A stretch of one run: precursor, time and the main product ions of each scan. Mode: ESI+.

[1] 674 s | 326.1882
{"ions": [[250.151, 65], [249.148, 363], [193.085, 75], [165.091, 52], [151.075, 443], [147.080, 52], [119.084, 55], [107.087, 47], [105.070, 89], [84.052, 48], [83.049, 1000]]}

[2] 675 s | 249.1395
{"ions": [[151.075, 236], [133.064, 107], [107.086, 62], [105.069, 410], [95.085, 66], [93.070, 56], [91.054, 83], [83.049, 1000], [79.054, 102]]}

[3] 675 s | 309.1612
{"ions": [[249.147, 116], [152.078, 45], [151.075, 464], [133.064, 73], [107.086, 58], [105.070, 176], [84.052, 49], [83.049, 1000]]}

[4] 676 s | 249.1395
{"ions": [[151.075, 233], [133.064, 111], [107.085, 66], [105.070, 428], [95.085, 62], [93.070, 71], [91.054, 81], [84.052, 51], [83.049, 1000], [79.053, 101]]}

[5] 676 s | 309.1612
{"ions": [[249.147, 112], [152.078, 41], [151.075, 437], [133.065, 66], [107.085, 54], [105.070, 182], [84.052, 50], [83.049, 1000], [79.054, 42]]}

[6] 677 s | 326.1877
{"ions": [[250.152, 63], [249.148, 359], [193.085, 59], [165.090, 52], [152.077, 43], [151.075, 456], [147.077, 52], [119.087, 43], [105.070, 88], [84.052, 57], [83.049, 1000]]}

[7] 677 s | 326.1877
{"ions": [[250.150, 56], [249.148, 366], [193.086, 81], [165.090, 44], [152.079, 49], [151.075, 430], [133.064, 44], [119.085, 53], [107.086, 48], [105.070, 79], [84.052, 61], [83.049, 1000]]}

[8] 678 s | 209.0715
{"ions": [[145.066, 222], [135.079, 195], [125.026, 250], [121.064, 151], [119.086, 392], [117.071, 384], [115.055, 140], [111.043, 464], [107.085, 127], [105.067, 315], [97.028, 256], [93.070, 184], [91.055, 286], [83.048, 435], [82.038, 124], [81.034, 1000], [79.054, 268], [67.053, 103]]}

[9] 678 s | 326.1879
{"ions": [[250.152, 59], [249.148, 349], [209.080, 73], [193.086, 62], [191.069, 52], [165.089, 54], [151.075, 486], [147.082, 47], [107.084, 55], [105.070, 83], [84.053, 48], [83.049, 1000]]}

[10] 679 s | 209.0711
{"ions": [[163.077, 122], [147.079, 148], [145.063, 341], [135.084, 129], [133.065, 150], [125.022, 537], [121.064, 121], [119.082, 165], [117.069, 550], [115.055, 242], [111.044, 535], [107.086, 119], [105.071, 185], [97.030, 119], [91.053, 670], [83.049, 698], [81.034, 1000], [79.054, 257]]}

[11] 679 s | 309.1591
{"ions": [[249.148, 110], [193.086, 46], [152.079, 43], [151.075, 454], [149.095, 63], [133.065, 67], [119.085, 50], [107.085, 57], [105.070, 169], [84.052, 49], [83.049, 1000]]}

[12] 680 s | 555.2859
{"ions": [[309.171, 90], [267.157, 55], [250.153, 175], [249.147, 1000], [248.135, 154], [247.132, 674], [209.078, 73], [193.082, 52], [147.082, 59], [84.053, 48], [83.049, 920]]}

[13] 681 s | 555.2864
{"ions": [[309.172, 76], [250.151, 148], [249.148, 1000], [248.136, 110], [247.133, 614], [211.096, 48], [209.080, 70], [151.077, 40], [147.082, 68], [84.052, 41], [83.049, 789]]}

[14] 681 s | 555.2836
{"ions": [[309.167, 90], [267.158, 48], [250.151, 161], [249.148, 1000], [248.135, 116], [247.133, 601], [211.094, 48], [209.078, 62], [193.086, 46], [147.080, 75], [83.049, 735]]}

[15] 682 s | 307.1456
{"ions": [[249.147, 80], [247.133, 58], [151.075, 407], [149.096, 276], [147.080, 40], [133.065, 61], [107.086, 67], [105.070, 154], [83.049, 1000], [79.054, 45]]}

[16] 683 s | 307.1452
{"ions": [[249.147, 55], [247.132, 111], [201.128, 41], [151.075, 220], [150.099, 85], [149.096, 689], [147.080, 54], [145.064, 48], [119.085, 54], [107.085, 63], [105.069, 118], [93.069, 52], [83.049, 1000], [79.054, 40]]}

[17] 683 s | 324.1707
{"ions": [[249.148, 157], [248.133, 71], [247.132, 346], [209.080, 89], [201.128, 48], [191.073, 51], [165.089, 40], [151.075, 181], [150.099, 115], [149.095, 810], [147.081, 58], [145.065, 50], [131.083, 42], [119.086, 46], [107.084, 54], [105.069, 56], [84.051, 51], [83.049, 1000]]}

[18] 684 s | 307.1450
{"ions": [[247.132, 176], [191.069, 46], [151.074, 72], [150.099, 110], [149.096, 1000], [147.081, 49], [145.066, 44], [135.081, 47], [119.084, 53], [107.085, 56], [105.071, 76], [93.070, 56], [84.053, 45], [83.049, 943]]}

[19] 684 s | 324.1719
{"ions": [[249.147, 43], [248.135, 54], [247.132, 458], [209.079, 53], [201.126, 49], [191.069, 84], [151.074, 54], [150.100, 94], [149.095, 1000], [147.080, 49], [145.064, 52], [83.048, 788]]}

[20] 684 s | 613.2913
{"ions": [[307.153, 150], [265.143, 40], [248.135, 151], [247.132, 1000], [229.122, 44], [209.080, 129], [191.070, 69], [149.096, 107], [83.049, 111]]}

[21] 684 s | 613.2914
{"ions": [[307.153, 141], [248.136, 164], [247.132, 1000], [229.123, 47], [209.081, 143], [191.070, 60], [149.096, 115], [83.049, 110]]}

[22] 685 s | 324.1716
{"ions": [[248.137, 54], [247.132, 455], [209.081, 46], [201.127, 48], [191.070, 52], [183.118, 42], [150.099, 100], [149.095, 1000], [147.080, 56], [145.065, 51], [119.086, 46], [107.084, 40], [84.052, 62], [83.049, 758]]}

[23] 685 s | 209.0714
{"ions": [[145.063, 355], [135.080, 150], [127.036, 154], [125.026, 224], [121.066, 98], [119.083, 161], [117.071, 531], [115.052, 380], [111.045, 331], [105.069, 144], [103.052, 85], [97.029, 222], [93.069, 91], [91.054, 330], [83.050, 470], [82.036, 111], [81.033, 1000], [79.055, 198]]}

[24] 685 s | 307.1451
{"ions": [[247.132, 176], [201.127, 43], [191.070, 41], [150.099, 112], [149.096, 1000], [147.080, 46], [145.065, 53], [135.079, 43], [131.085, 46], [119.086, 43], [107.085, 44], [105.070, 44], [93.069, 46], [84.052, 44], [83.049, 811]]}

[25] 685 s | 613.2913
{"ions": [[307.153, 153], [248.135, 159], [247.132, 1000], [229.121, 49], [209.081, 145], [191.070, 68], [149.095, 121], [83.049, 108]]}

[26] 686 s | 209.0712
{"ions": [[163.074, 159], [147.077, 173], [145.065, 362], [135.077, 311], [127.039, 141], [125.021, 470], [121.067, 143], [119.087, 202], [117.071, 447], [115.052, 371], [111.043, 623], [107.086, 221], [97.028, 261], [93.069, 243], [91.055, 448], [83.050, 600], [81.033, 1000], [79.055, 203]]}

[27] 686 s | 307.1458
{"ions": [[247.131, 183], [191.070, 46], [150.100, 106], [149.096, 1000], [145.064, 61], [135.080, 44], [131.085, 45], [119.086, 42], [107.086, 41], [105.070, 45], [84.052, 46], [83.049, 776]]}

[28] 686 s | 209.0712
{"ions": [[163.079, 145], [147.080, 146], [145.063, 380], [125.024, 328], [121.062, 153], [119.083, 190], [117.069, 736], [115.052, 273], [111.044, 444], [109.027, 150], [107.084, 206], [105.072, 176], [97.029, 260], [93.069, 239], [91.055, 563], [83.050, 517], [81.034, 1000], [79.054, 305]]}

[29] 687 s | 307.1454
{"ions": [[247.133, 161], [201.126, 40], [150.100, 106], [149.096, 1000], [147.081, 42], [145.065, 53], [135.080, 41], [131.085, 44], [107.085, 42], [105.070, 40], [93.070, 41], [83.049, 771]]}

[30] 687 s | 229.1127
{"ions": [[186.103, 101], [184.118, 94], [183.117, 340], [169.107, 147], [168.092, 170], [156.089, 133], [155.084, 224], [153.071, 104], [145.065, 116], [143.081, 105], [141.067, 180], [131.083, 149], [129.068, 132], [128.061, 94], [117.069, 202], [105.070, 115], [91.053, 136], [83.048, 1000]]}

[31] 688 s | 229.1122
{"ions": [[183.119, 180], [171.079, 88], [169.098, 146], [168.092, 103], [159.080, 129], [155.088, 178], [145.099, 79], [145.062, 133], [143.086, 167], [142.077, 105], [141.069, 89], [133.062, 87], [131.084, 152], [128.059, 78], [117.068, 198], [105.071, 213], [84.053, 99], [83.049, 1000]]}

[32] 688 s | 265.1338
{"ions": [[201.127, 68], [164.106, 42], [163.109, 42], [149.097, 301], [145.099, 55], [127.040, 101], [117.068, 57], [107.085, 65], [93.071, 66], [91.055, 54], [84.051, 49], [83.049, 1000], [81.033, 402]]}

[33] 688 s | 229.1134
{"ions": [[183.118, 256], [169.101, 133], [168.095, 143], [159.078, 95], [155.086, 198], [153.069, 127], [147.081, 118], [145.102, 89], [143.089, 92], [142.075, 137], [131.086, 170], [129.067, 176], [128.061, 98], [119.085, 166], [105.069, 118], [91.053, 210], [83.048, 1000], [79.052, 97]]}

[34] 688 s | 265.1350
{"ions": [[201.125, 53], [159.116, 44], [149.098, 251], [149.058, 54], [145.096, 81], [145.062, 60], [135.078, 120], [127.037, 162], [121.063, 143], [117.070, 70], [107.087, 59], [105.069, 81], [97.026, 64], [93.068, 73], [91.055, 49], [84.052, 62], [83.049, 1000], [81.032, 586]]}

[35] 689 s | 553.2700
{"ions": [[307.152, 63], [248.135, 148], [247.132, 1000], [209.080, 84], [191.071, 40], [149.095, 122], [147.080, 71], [83.049, 536]]}

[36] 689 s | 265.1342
{"ions": [[247.124, 43], [163.077, 40], [149.095, 322], [145.100, 72], [145.070, 55], [135.078, 95], [127.039, 101], [121.063, 57], [119.085, 69], [107.083, 97], [105.070, 62], [97.026, 51], [93.071, 48], [91.052, 58], [83.049, 1000], [81.033, 333]]}

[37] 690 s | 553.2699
{"ions": [[307.153, 75], [248.135, 153], [247.133, 1000], [229.121, 48], [209.082, 71], [191.069, 58], [149.096, 132], [147.081, 89], [83.049, 524]]}

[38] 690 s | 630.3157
{"ions": [[324.183, 55], [308.156, 144], [307.153, 663], [248.135, 180], [247.133, 1000], [229.123, 50], [209.080, 195], [191.069, 68], [149.093, 41], [83.048, 71]]}

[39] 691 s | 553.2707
{"ions": [[307.154, 83], [248.135, 160], [247.132, 1000], [209.080, 102], [191.070, 58], [149.095, 127], [147.081, 93], [83.049, 514]]}

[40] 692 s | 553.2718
{"ions": [[307.154, 78], [248.136, 158], [247.132, 1000], [209.082, 82], [191.070, 52], [149.096, 156], [147.079, 81], [83.049, 521]]}

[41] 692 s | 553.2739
{"ions": [[307.150, 65], [248.134, 153], [247.132, 1000], [209.079, 65], [191.067, 62], [149.096, 118], [147.081, 81], [83.049, 487]]}

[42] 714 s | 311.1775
{"ions": [[309.168, 54], [308.157, 79], [307.154, 408], [251.163, 64], [249.148, 163], [248.135, 152], [247.132, 1000], [237.184, 75], [229.122, 49], [209.081, 112], [203.179, 40], [191.069, 54], [179.107, 43], [149.095, 134], [83.049, 198]]}

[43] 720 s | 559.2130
{"ions": [[417.149, 44], [358.175, 42], [357.127, 220], [263.185, 44], [245.120, 117], [177.058, 93], [83.049, 1000]]}

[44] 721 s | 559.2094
{"ions": [[430.248, 47], [417.163, 56], [357.137, 93], [246.124, 57], [245.119, 223], [224.091, 45], [209.094, 56], [207.080, 65], [195.069, 62], [178.060, 44], [177.054, 156], [144.111, 44], [84.049, 76], [83.049, 1000]]}

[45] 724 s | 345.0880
{"ions": [[331.094, 361], [330.073, 1000], [329.067, 954], [291.213, 366], [284.073, 419], [159.080, 291], [83.051, 396]]}

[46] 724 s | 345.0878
{"ions": [[331.063, 152], [330.071, 930], [329.107, 341], [329.059, 1000], [315.080, 144], [302.064, 165], [301.113, 181], [301.063, 512], [284.064, 362]]}

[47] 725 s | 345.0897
{"ions": [[331.061, 87], [330.069, 680], [329.177, 78], [329.064, 1000], [315.044, 120], [301.072, 158], [300.070, 87], [284.071, 203], [224.192, 73], [179.064, 100], [135.146, 76]]}

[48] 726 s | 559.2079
{"ions": [[499.184, 42], [357.130, 158], [267.080, 130], [263.133, 41], [246.122, 152], [245.115, 1000], [225.071, 42], [208.068, 50], [207.067, 119], [199.113, 80], [196.059, 45], [195.065, 173], [177.054, 199], [149.059, 41], [142.081, 43], [105.070, 93], [84.051, 58], [83.050, 680]]}

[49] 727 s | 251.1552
{"ions": [[151.075, 792], [149.089, 130], [149.062, 129], [133.066, 342], [131.086, 136], [123.081, 101], [121.067, 110], [111.044, 157], [107.085, 330], [106.075, 211], [105.072, 1000], [95.087, 145], [93.068, 405], [91.055, 175], [85.065, 287], [83.048, 594], [79.052, 265], [67.053, 140]]}

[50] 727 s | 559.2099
{"ions": [[357.133, 105], [267.086, 65], [263.129, 51], [246.119, 205], [245.117, 1000], [207.067, 51], [195.063, 122], [177.054, 167], [84.052, 46], [83.049, 630]]}

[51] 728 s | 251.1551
{"ions": [[152.079, 91], [151.076, 554], [133.066, 379], [131.087, 68], [121.063, 77], [111.045, 148], [109.061, 68], [107.085, 199], [106.071, 111], [105.070, 1000], [95.085, 213], [93.068, 161], [91.054, 217], [85.064, 291], [84.049, 74], [83.049, 337], [81.068, 120], [79.056, 348]]}

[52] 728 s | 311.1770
{"ions": [[251.164, 236], [233.150, 62], [167.105, 84], [152.077, 71], [151.075, 1000], [149.097, 85], [133.065, 155], [123.079, 77], [121.100, 66], [111.046, 64], [107.086, 155], [105.070, 419], [97.029, 61], [95.087, 79], [93.069, 91], [91.054, 67], [85.064, 850], [79.054, 111]]}

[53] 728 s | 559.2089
{"ions": [[357.133, 102], [267.090, 69], [247.128, 41], [246.118, 170], [245.118, 1000], [207.068, 87], [195.067, 92], [177.056, 182], [149.094, 43], [105.071, 56], [83.048, 517]]}

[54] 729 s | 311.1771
{"ions": [[252.174, 53], [251.163, 266], [233.149, 54], [167.107, 91], [152.080, 79], [151.075, 1000], [149.096, 103], [133.065, 148], [121.100, 51], [111.044, 77], [107.084, 179], [105.070, 308], [95.085, 96], [93.070, 96], [91.054, 69], [86.067, 52], [85.064, 730], [79.054, 75]]}

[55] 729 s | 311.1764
{"ions": [[251.164, 268], [167.108, 119], [152.077, 112], [151.075, 1000], [149.096, 112], [133.064, 208], [131.086, 67], [123.080, 77], [121.102, 63], [107.085, 197], [105.070, 426], [97.027, 74], [95.085, 133], [93.072, 100], [86.068, 60], [85.064, 870], [81.070, 68], [79.054, 87]]}

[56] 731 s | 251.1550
{"ions": [[152.108, 49], [151.074, 642], [149.097, 98], [145.098, 55], [134.069, 67], [133.063, 265], [121.106, 61], [107.089, 99], [107.051, 50], [105.069, 1000], [97.028, 65], [95.086, 76], [93.067, 167], [91.055, 119], [85.064, 349], [83.048, 56], [81.071, 60], [79.054, 227]]}

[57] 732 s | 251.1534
{"ions": [[151.076, 596], [133.065, 309], [131.082, 80], [121.101, 82], [121.063, 67], [119.090, 68], [111.042, 100], [107.084, 181], [106.073, 99], [105.069, 1000], [95.087, 135], [93.070, 153], [91.055, 207], [85.064, 299], [83.051, 85], [81.068, 109], [79.054, 198], [57.071, 76]]}

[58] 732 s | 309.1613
{"ions": [[251.165, 213], [233.154, 70], [193.083, 77], [167.107, 82], [151.075, 1000], [149.096, 229], [147.079, 191], [133.067, 114], [131.086, 89], [121.101, 86], [119.084, 91], [111.043, 82], [107.085, 120], [105.069, 415], [95.084, 95], [91.053, 90], [85.065, 648], [83.048, 377]]}

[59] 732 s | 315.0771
{"ions": [[301.056, 129], [300.062, 1000], [273.077, 44], [272.065, 131], [249.912, 41], [149.097, 41], [127.154, 46], [122.070, 43]]}

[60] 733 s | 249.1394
{"ions": [[151.108, 242], [151.074, 686], [149.118, 142], [149.095, 154], [147.079, 162], [133.063, 236], [121.063, 146], [119.085, 256], [111.043, 134], [109.065, 216], [107.085, 126], [105.069, 1000], [95.089, 111], [91.053, 305], [85.064, 410], [83.048, 607], [81.071, 154], [79.052, 214]]}

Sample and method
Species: Eremophila campanulata
Instrument: micrOTOF-Q II
Sample: material: leaf extract; phylogenetic clade: h10; setting: eremean
Dataset: Plant tribe Myoporeae: 291 species and subspecies
